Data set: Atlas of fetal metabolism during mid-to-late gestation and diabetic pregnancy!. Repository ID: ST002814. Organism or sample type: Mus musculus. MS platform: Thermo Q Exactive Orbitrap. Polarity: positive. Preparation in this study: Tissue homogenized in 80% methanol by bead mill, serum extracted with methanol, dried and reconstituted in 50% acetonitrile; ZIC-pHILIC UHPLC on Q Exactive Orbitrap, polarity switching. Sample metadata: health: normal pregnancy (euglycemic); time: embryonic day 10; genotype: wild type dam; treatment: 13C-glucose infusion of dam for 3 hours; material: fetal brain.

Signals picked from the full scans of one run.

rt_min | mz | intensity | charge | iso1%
5.64 | 733.254 | 5.4e4 | 1 | 49
5.64 | 172.037 | 4.9e4 | - | -
5.64 | 269.135 | 4.6e4 | - | -
5.64 | 212.109 | 4.4e4 | - | -
5.64 | 100.040 | 2.8e4 | - | -
5.64 | 338.155 | 2.8e4 | - | -
5.64 | 252.118 | 2.6e4 | - | -
5.64 | 284.170 | 2.1e4 | - | -
5.64 | 187.071 | 2.0e4 | - | -
5.64 | 222.108 | 1.9e4 | - | -
5.64 | 130.103 | 1.8e4 | - | -
5.64 | 145.097 | 1.5e4 | - | -
5.70 | 212.129 | 1.9e5 | 1 | 8
5.70 | 267.058 | 5.8e4 | - | -
5.70 | 400.114 | 4.6e4 | - | -
5.70 | 216.123 | 4.5e4 | - | -
5.70 | 176.992 | 2.1e4 | - | -
5.70 | 218.113 | 1.8e4 | - | -
5.75 | 257.074 | 9.3e4 | - | -
5.75 | 270.073 | 5.3e4 | - | -
5.75 | 166.072 | 5.2e4 | - | -
5.75 | 171.089 | 2.8e4 | - | -
5.75 | 273.048 | 2.7e4 | - | -
5.80 | 116.090 | 9.5e4 | - | -
5.80 | 350.155 | 6.9e4 | - | -
5.80 | 267.119 | 6.0e4 | - | -
5.80 | 167.154 | 5.3e4 | - | -
5.80 | 482.154 | 4.3e4 | - | -
5.80 | 337.160 | 3.9e4 | - | -
5.80 | 190.050 | 2.1e4 | - | -
5.80 | 245.149 | 2.1e4 | - | -
5.86 | 191.130 | 3.7e4 | - | -
5.86 | 786.160 | 3.7e4 | - | -
5.86 | 207.124 | 2.8e4 | - | -
5.86 | 371.122 | 2.3e4 | - | -
5.91 | 116.050 | 2.2e5 | - | -
5.91 | 354.201 | 1.4e5 | 1 | 20
5.91 | 286.175 | 9.9e4 | - | -
5.91 | 160.034 | 9.4e4 | - | -
5.91 | 116.093 | 8.2e4 | - | -
5.91 | 116.101 | 6.7e4 | - | -
5.91 | 116.175 | 6.4e4 | - | -
5.91 | 253.115 | 6.1e4 | - | -
5.91 | 116.047 | 6.0e4 | - | -
5.91 | 136.021 | 4.8e4 | - | -
5.91 | 381.179 | 3.5e4 | - | -
5.91 | 170.033 | 2.2e4 | - | -
5.91 | 71.073 | 1.9e4 | - | -
5.91 | 89.108 | 1.7e4 | - | -
5.96 | 731.238 | 1.1e5 | 1 | 55
5.96 | 152.047 | 9.9e4 | - | -
5.96 | 212.014 | 9.7e4 | - | -
5.96 | 309.147 | 9.1e4 | - | -
5.96 | 154.026 | 8.0e4 | - | -
5.96 | 498.279 | 5.3e4 | - | -
5.96 | 244.129 | 4.1e4 | - | -
5.96 | 211.105 | 4.0e4 | - | -
5.96 | 237.196 | 3.1e4 | - | -
5.96 | 232.131 | 2.2e4 | - | -
5.96 | 227.139 | 1.8e4 | - | -
5.96 | 74.097 | 1.8e4 | - | -
6.02 | 119.049 | 4.2e4 | - | -
6.02 | 387.142 | 3.8e4 | - | -
6.02 | 168.069 | 3.7e4 | - | -
6.02 | 343.233 | 3.3e4 | - | -
6.02 | 220.093 | 3.1e4 | - | -
6.02 | 252.047 | 2.2e4 | - | -
6.07 | 250.050 | 2.2e5 | - | -
6.07 | 248.123 | 1.6e5 | - | -
6.07 | 226.045 | 8.4e4 | - | -
6.07 | 147.044 | 5.6e4 | - | -
6.07 | 229.154 | 3.7e4 | - | -
6.07 | 284.098 | 3.1e4 | - | -
6.07 | 428.238 | 1.8e4 | - | -
6.12 | 146.081 | 2.1e5 | - | -
6.12 | 115.050 | 1.7e5 | - | -
6.12 | 160.125 | 1.5e5 | - | -
6.12 | 272.079 | 1.2e5 | - | -
6.12 | 219.133 | 8.2e4 | - | -
6.12 | 279.100 | 8.1e4 | - | -
6.12 | 297.144 | 7.1e4 | - | -
6.12 | 157.097 | 5.5e4 | - | -
6.12 | 330.168 | 5.4e4 | - | -
6.12 | 182.146 | 4.7e4 | - | -
6.12 | 123.044 | 3.9e4 | - | -
6.12 | 182.054 | 3.9e4 | - | -
6.18 | 254.123 | 9.6e4 | - | -
6.18 | 198.089 | 9.2e4 | - | -
6.18 | 162.080 | 5.9e4 | - | -
6.18 | 155.043 | 4.1e4 | - | -
6.18 | 203.102 | 3.6e4 | - | -
6.18 | 162.022 | 3.4e4 | - | -
6.18 | 122.095 | 2.9e4 | - | -
6.23 | 162.123 | 2.2e5 | - | -
6.23 | 161.092 | 1.9e5 | - | -
6.23 | 160.142 | 1.4e5 | - | -
6.23 | 350.101 | 9.5e4 | - | -
6.23 | 160.161 | 8.5e4 | - | -
6.23 | 160.145 | 7.0e4 | - | -
6.23 | 204.063 | 6.7e4 | - | -
6.23 | 146.165 | 5.0e4 | - | -
6.23 | 154.044 | 4.8e4 | - | -
6.23 | 445.163 | 3.8e4 | - | -
6.23 | 182.017 | 3.4e4 | - | -
6.28 | 188.035 | 1.4e5 | - | -
6.28 | 201.123 | 8.2e4 | - | -
6.28 | 163.171 | 7.7e4 | - | -
6.28 | 175.058 | 6.4e4 | - | -
6.28 | 371.112 | 6.2e4 | - | -
6.28 | 393.168 | 5.8e4 | - | -
6.28 | 116.143 | 4.7e4 | - | -
6.28 | 146.136 | 3.3e4 | - | -
6.28 | 122.097 | 2.6e4 | - | -
6.28 | 122.066 | 2.3e4 | - | -
6.28 | 141.113 | 2.2e4 | - | -
6.34 | 203.139 | 1.9e5 | - | -
6.34 | 162.095 | 1.7e5 | - | -
6.34 | 353.155 | 7.9e4 | - | -
6.34 | 160.104 | 6.2e4 | - | -
6.34 | 213.063 | 6.2e4 | - | -
6.34 | 111.056 | 6.0e4 | - | -
6.34 | 178.107 | 3.4e4 | - | -
6.34 | 85.028 | 3.2e4 | - | -
6.34 | 149.026 | 3.0e4 | - | -
6.39 | 162.083 | 2.2e5 | - | -
6.39 | 160.157 | 1.9e5 | - | -
6.39 | 212.060 | 1.2e5 | - | -
6.39 | 247.128 | 1.2e5 | - | -
6.39 | 364.116 | 1.0e5 | - | -
6.39 | 123.040 | 8.2e4 | - | -
6.39 | 471.161 | 5.9e4 | - | -
6.39 | 596.214 | 4.7e4 | - | -
6.39 | 144.102 | 3.2e4 | - | -
6.39 | 150.076 | 2.4e4 | - | -
6.45 | 203.052 | 1.3e5 | - | -
6.45 | 276.047 | 6.0e4 | - | -
6.45 | 175.169 | 3.3e4 | - | -
6.45 | 274.176 | 2.3e4 | - | -
6.50 | 139.018 | 7.6e4 | - | -
6.50 | 341.155 | 6.6e4 | - | -
6.50 | 192.123 | 5.4e4 | - | -
6.50 | 154.050 | 4.7e4 | - | -
6.50 | 236.150 | 3.1e4 | - | -
6.50 | 170.117 | 2.9e4 | - | -
6.50 | 279.118 | 1.6e4 | - | -
6.50 | 180.044 | 1.5e4 | - | -
6.55 | 269.039 | 8.0e4 | - | -
6.55 | 342.201 | 4.5e4 | - | -
6.55 | 344.090 | 3.1e4 | - | -
6.55 | 104.043 | 2.7e4 | - | -
6.55 | 104.083 | 2.6e4 | - | -
6.55 | 270.119 | 2.0e4 | - | -
6.55 | 291.021 | 1.8e4 | - | -
6.55 | 171.137 | 1.7e4 | - | -
6.61 | 406.131 | 7.3e4 | - | -
6.61 | 262.128 | 4.3e4 | - | -
6.61 | 104.099 | 2.5e4 | - | -
6.61 | 194.139 | 2.4e4 | - | -
6.61 | 382.200 | 2.4e4 | - | -
6.61 | 179.064 | 2.3e4 | - | -
6.61 | 204.056 | 1.9e4 | - | -
6.66 | 211.088 | 1.1e5 | - | -
6.66 | 212.131 | 9.4e4 | - | -
6.66 | 718.020 | 5.0e4 | - | -
6.66 | 212.075 | 5.0e4 | - | -
6.66 | 716.024 | 4.8e4 | - | -
6.66 | 259.092 | 4.6e4 | - | -
6.66 | 204.098 | 4.0e4 | - | -
6.66 | 207.075 | 4.0e4 | - | -
6.66 | 230.114 | 3.6e4 | - | -
6.66 | 722.014 | 3.4e4 | - | -
6.66 | 292.035 | 3.3e4 | - | -
6.66 | 286.139 | 3.2e4 | - | -
6.66 | 286.114 | 3.1e4 | - | -
6.66 | 172.096 | 3.0e4 | - | -
6.66 | 208.078 | 2.6e4 | - | -
6.66 | 163.071 | 1.9e4 | - | -
6.66 | 210.076 | 1.5e4 | - | -
6.72 | 202.071 | 2.2e5 | 1 | 23
6.72 | 212.087 | 2.2e5 | - | -
6.72 | 384.149 | 1.6e5 | - | -
6.72 | 256.165 | 1.3e5 | - | -
6.72 | 199.036 | 9.8e4 | - | -
6.72 | 289.048 | 9.7e4 | - | -
6.72 | 413.097 | 7.5e4 | - | -
6.72 | 212.054 | 5.9e4 | - | -
6.72 | 183.043 | 5.8e4 | - | -
6.72 | 230.042 | 5.4e4 | - | -
6.72 | 401.176 | 4.9e4 | - | -
6.72 | 212.117 | 4.8e4 | - | -
6.72 | 225.071 | 4.8e4 | - | -
6.72 | 720.017 | 4.1e4 | - | -
6.72 | 318.938 | 3.9e4 | - | -
6.72 | 307.059 | 3.6e4 | - | -
6.72 | 242.123 | 3.3e4 | - | -
6.72 | 196.081 | 3.1e4 | - | -
6.72 | 332.074 | 3.1e4 | - | -
6.72 | 380.111 | 3.1e4 | - | -
6.72 | 203.091 | 3.1e4 | - | -
6.72 | 330.129 | 3.0e4 | - | -
6.72 | 246.133 | 2.8e4 | - | -
6.72 | 228.196 | 2.8e4 | - | -
6.72 | 309.041 | 2.8e4 | - | -
6.72 | 190.082 | 2.6e4 | - | -
6.72 | 218.102 | 2.6e4 | - | -
6.72 | 272.133 | 2.4e4 | - | -
6.72 | 184.060 | 2.3e4 | - | -
6.72 | 248.112 | 2.1e4 | - | -
6.72 | 195.122 | 1.9e4 | - | -
6.72 | 262.143 | 1.8e4 | - | -
6.77 | 76.040 | 1.9e5 | - | -
6.77 | 313.983 | 1.9e5 | - | -
6.77 | 308.090 | 1.2e5 | - | -
6.77 | 304.086 | 1.2e5 | - | -
6.77 | 165.076 | 1.1e5 | - | -
6.77 | 206.133 | 9.1e4 | - | -
6.77 | 186.096 | 6.2e4 | - | -
6.77 | 147.065 | 5.7e4 | - | -
6.77 | 312.986 | 5.5e4 | - | -
6.77 | 360.140 | 5.5e4 | - | -
6.77 | 194.009 | 4.8e4 | - | -
6.77 | 174.040 | 4.5e4 | - | -
6.77 | 220.064 | 4.1e4 | - | -
6.77 | 196.007 | 4.0e4 | - | -
6.77 | 244.118 | 3.8e4 | - | -
6.77 | 80.948 | 3.7e4 | - | -
6.77 | 129.055 | 3.6e4 | - | -
6.77 | 176.128 | 3.4e4 | - | -
6.77 | 208.045 | 3.3e4 | - | -
6.77 | 552.059 | 3.3e4 | - | -
6.77 | 342.044 | 3.1e4 | - | -
6.77 | 391.960 | 3.0e4 | - | -
6.77 | 188.103 | 3.0e4 | - | -
6.77 | 499.056 | 2.9e4 | - | -
6.77 | 145.049 | 2.5e4 | - | -
6.77 | 193.133 | 2.2e4 | - | -
6.77 | 209.987 | 2.2e4 | - | -
6.77 | 198.011 | 2.0e4 | - | -
6.77 | 254.069 | 1.9e4 | - | -
6.77 | 138.906 | 1.8e4 | - | -
6.77 | 211.984 | 1.4e4 | - | -
6.77 | 167.048 | 1.3e4 | - | -
6.82 | 148.097 | 2.1e5 | - | -
6.82 | 255.117 | 1.2e5 | 1 | 28
6.82 | 288.138 | 1.1e5 | - | -
6.82 | 338.050 | 8.6e4 | - | -
6.82 | 120.051 | 8.2e4 | - | -
6.82 | 707.075 | 7.6e4 | - | -
6.82 | 340.047 | 6.5e4 | - | -
6.82 | 210.097 | 5.6e4 | - | -
6.82 | 721.054 | 5.1e4 | - | -
6.82 | 144.065 | 4.8e4 | - | -
6.82 | 446.053 | 4.8e4 | - | -
6.82 | 336.053 | 4.6e4 | - | -
6.82 | 212.078 | 4.3e4 | - | -
6.82 | 177.043 | 4.3e4 | - | -
6.82 | 261.138 | 4.3e4 | - | -
6.82 | 179.040 | 4.2e4 | - | -
6.82 | 226.108 | 3.8e4 | - | -
6.82 | 79.229 | 3.7e4 | - | -
6.82 | 872.074 | 3.4e4 | 1 | 86
6.82 | 244.048 | 3.3e4 | - | -
6.82 | 554.056 | 3.3e4 | - | -
6.82 | 79.451 | 3.2e4 | - | -
6.82 | 79.007 | 2.9e4 | - | -
6.82 | 176.078 | 2.8e4 | - | -
6.82 | 285.128 | 2.7e4 | - | -
6.82 | 285.047 | 2.7e4 | - | -
6.82 | 448.049 | 2.6e4 | - | -
6.82 | 501.052 | 2.6e4 | - | -
6.82 | 135.084 | 2.6e4 | - | -
6.82 | 231.117 | 2.5e4 | - | -
6.82 | 259.131 | 2.1e4 | - | -
6.82 | 187.108 | 2.1e4 | - | -
6.82 | 876.067 | 2.0e4 | - | -
6.82 | 198.112 | 1.8e4 | - | -
6.82 | 156.102 | 1.6e4 | - | -
6.87 | 252.107 | 2.0e5 | - | -
6.87 | 282.118 | 1.9e5 | 1 | 32
6.87 | 192.050 | 1.8e5 | - | -
6.87 | 223.081 | 1.8e5 | - | -
6.87 | 276.191 | 1.6e5 | - | -
6.87 | 231.097 | 1.6e5 | - | -
6.87 | 310.113 | 1.5e5 | - | -
6.87 | 181.033 | 1.2e5 | - | -
6.87 | 228.107 | 1.2e5 | 1 | 22
6.87 | 274.091 | 9.4e4 | - | -
6.87 | 253.111 | 9.4e4 | - | -
6.87 | 178.071 | 8.9e4 | - | -
6.87 | 198.043 | 8.8e4 | - | -
6.87 | 121.063 | 8.6e4 | - | -
6.87 | 292.102 | 7.9e4 | - | -
6.87 | 240.142 | 7.2e4 | - | -
6.87 | 148.060 | 6.8e4 | - | -
6.87 | 254.114 | 5.9e4 | - | -
6.87 | 135.067 | 5.5e4 | - | -
6.87 | 176.092 | 5.4e4 | - | -
6.87 | 186.107 | 5.2e4 | - | -
6.87 | 158.081 | 4.6e4 | - | -
6.87 | 205.118 | 4.6e4 | - | -
6.87 | 201.107 | 4.4e4 | - | -
6.87 | 444.055 | 3.8e4 | - | -
6.87 | 168.069 | 3.2e4 | - | -
6.87 | 218.044 | 3.0e4 | - | -
6.87 | 237.108 | 2.7e4 | - | -
6.87 | 152.983 | 2.6e4 | - | -
6.87 | 111.044 | 2.4e4 | - | -
6.87 | 126.053 | 2.3e4 | - | -
6.87 | 206.102 | 2.2e4 | - | -
6.87 | 173.081 | 2.0e4 | - | -
6.87 | 224.128 | 1.4e4 | - | -
6.92 | 212.105 | 1.8e5 | - | -
6.92 | 120.070 | 1.8e5 | - | -
6.92 | 193.095 | 1.7e5 | - | -
6.92 | 158.154 | 1.6e5 | 1 | 11
6.92 | 120.061 | 1.4e5 | - | -
6.92 | 212.179 | 1.2e5 | - | -
6.92 | 120.102 | 1.2e5 | - | -
6.92 | 120.069 | 1.1e5 | - | -
6.92 | 204.117 | 1.1e5 | - | -
6.92 | 360.149 | 9.1e4 | - | -
6.92 | 217.068 | 8.5e4 | - | -
6.92 | 209.069 | 7.2e4 | - | -
6.92 | 120.072 | 6.6e4 | - | -
6.92 | 206.071 | 6.4e4 | - | -
6.92 | 120.060 | 5.6e4 | - | -
6.92 | 195.088 | 5.2e4 | - | -
6.92 | 245.113 | 4.9e4 | - | -
6.92 | 233.063 | 4.7e4 | - | -
6.92 | 228.123 | 4.5e4 | - | -
6.92 | 219.097 | 4.1e4 | - | -
6.92 | 232.043 | 3.5e4 | - | -
6.92 | 162.076 | 3.5e4 | - | -
6.92 | 216.086 | 3.3e4 | - | -
6.92 | 669.179 | 3.1e4 | - | -
6.92 | 142.086 | 3.0e4 | - | -
6.92 | 221.042 | 2.5e4 | - | -
6.92 | 329.101 | 2.4e4 | - | -
6.92 | 156.984 | 2.1e4 | - | -
6.92 | 376.341 | 1.9e4 | - | -
6.92 | 233.113 | 1.9e4 | - | -
6.92 | 128.071 | 1.5e4 | - | -
6.97 | 315.158 | 1.9e5 | - | -
6.97 | 439.064 | 1.0e5 | - | -
6.97 | 406.131 | 8.2e4 | - | -
6.97 | 247.140 | 7.7e4 | - | -
6.97 | 120.079 | 7.6e4 | - | -
6.97 | 362.101 | 5.2e4 | - | -
6.97 | 385.153 | 5.0e4 | - | -
6.97 | 332.091 | 4.5e4 | - | -
6.97 | 236.073 | 4.4e4 | - | -
6.97 | 405.068 | 3.7e4 | - | -
6.97 | 174.112 | 1.8e4 | - | -
7.03 | 104.107 | 1.7e5 | - | -
7.03 | 174.087 | 1.2e5 | - | -
7.03 | 269.094 | 1.1e5 | - | -
7.03 | 98.983 | 9.1e4 | - | -
7.03 | 86.096 | 8.3e4 | - | -
7.03 | 219.134 | 7.0e4 | - | -
7.03 | 258.034 | 4.3e4 | - | -
7.03 | 250.150 | 3.7e4 | - | -
7.03 | 208.191 | 2.7e4 | - | -
7.08 | 258.132 | 1.9e5 | - | -
7.08 | 383.086 | 1.8e5 | - | -
7.08 | 258.083 | 1.5e5 | - | -
7.08 | 258.075 | 1.4e5 | - | -
7.08 | 343.153 | 1.0e5 | - | -
7.08 | 92.061 | 8.5e4 | - | -
7.08 | 71.073 | 7.3e4 | - | -
7.08 | 146.165 | 6.6e4 | - | -
7.13 | 184.073 | 2.0e5 | - | -
7.13 | 283.109 | 1.9e5 | - | -
7.13 | 106.087 | 1.6e5 | - | -
7.13 | 245.080 | 1.2e5 | - | -
7.19 | 258.051 | 2.2e5 | - | -
7.19 | 258.079 | 1.9e5 | - | -
7.19 | 261.605 | 1.5e5 | - | -
7.19 | 523.047 | 9.7e4 | - | -
7.19 | 273.018 | 4.7e4 | - | -
7.19 | 71.072 | 3.9e4 | - | -
7.24 | 132.100 | 2.1e5 | - | -
7.24 | 398.033 | 1.3e5 | - | -
7.24 | 90.033 | 1.2e5 | - | -
7.24 | 90.064 | 7.8e4 | - | -
7.24 | 90.045 | 7.6e4 | - | -
7.24 | 593.122 | 4.4e4 | - | -
7.30 | 590.112 | 1.7e5 | 1 | 32
7.30 | 715.126 | 1.5e5 | - | -
7.30 | 258.169 | 1.5e5 | - | -
7.30 | 468.108 | 1.2e5 | - | -
7.30 | 345.095 | 6.8e4 | - | -
7.30 | 91.286 | 4.1e4 | - | -
7.35 | 626.079 | 1.9e5 | 1 | 19
7.35 | 126.026 | 1.7e5 | - | -
7.35 | 87.079 | 1.3e5 | - | -
7.35 | 90.078 | 1.2e5 | - | -
7.35 | 90.046 | 1.1e5 | - | -
7.35 | 90.065 | 9.4e4 | - | -
7.35 | 127.019 | 9.3e4 | - | -
7.35 | 405.208 | 8.1e4 | - | -
